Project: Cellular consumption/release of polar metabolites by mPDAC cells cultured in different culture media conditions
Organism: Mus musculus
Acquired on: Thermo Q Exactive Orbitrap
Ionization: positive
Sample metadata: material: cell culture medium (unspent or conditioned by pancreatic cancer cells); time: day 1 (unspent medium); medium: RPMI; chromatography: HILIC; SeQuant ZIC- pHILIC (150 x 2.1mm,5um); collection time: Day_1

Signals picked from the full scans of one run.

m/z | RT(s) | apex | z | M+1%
353.233 | 546 | 1.0e5 | - | -
340.048 | 546 | 8.6e4 | - | -
554.057 | 546 | 6.3e4 | - | -
606.063 | 546 | 4.1e4 | - | -
716.542 | 546 | 4.0e4 | - | -
721.055 | 547 | 1.0e5 | - | -
872.077 | 547 | 9.0e4 | - | -
875.072 | 547 | 8.3e4 | - | -
876.070 | 547 | 7.4e4 | 1 | 71
499.057 | 547 | 7.4e4 | - | -
871.078 | 547 | 6.3e4 | - | -
444.057 | 547 | 4.8e4 | - | -
707.076 | 548 | 1.7e5 | - | -
226.069 | 548 | 7.5e4 | - | -
553.060 | 548 | 7.1e4 | - | -
336.054 | 548 | 6.5e4 | - | -
446.054 | 548 | 5.9e4 | - | -
551.063 | 548 | 5.3e4 | - | -
285.048 | 548 | 5.0e4 | - | -
448.051 | 548 | 4.8e4 | - | -
715.543 | 548 | 4.0e4 | - | -
709.073 | 549 | 6.4e5 | 1 | 12
130.050 | 549 | 1.6e5 | - | -
338.051 | 549 | 1.1e5 | - | -
252.145 | 549 | 9.6e4 | - | -
552.060 | 549 | 9.0e4 | - | -
79.229 | 549 | 6.3e4 | - | -
79.451 | 549 | 5.2e4 | - | -
79.007 | 549 | 4.9e4 | - | -
179.041 | 549 | 4.8e4 | - | -
177.044 | 549 | 4.7e4 | - | -
874.074 | 550 | 1.2e5 | - | -
873.075 | 550 | 9.3e4 | - | -
198.011 | 550 | 6.1e4 | - | -
607.060 | 550 | 5.8e4 | - | -
342.045 | 550 | 4.7e4 | - | -
501.055 | 550 | 4.7e4 | - | -
497.061 | 551 | 5.3e4 | - | -
179.104 | 553 | 9.9e4 | - | -
172.153 | 553 | 5.3e4 | - | -
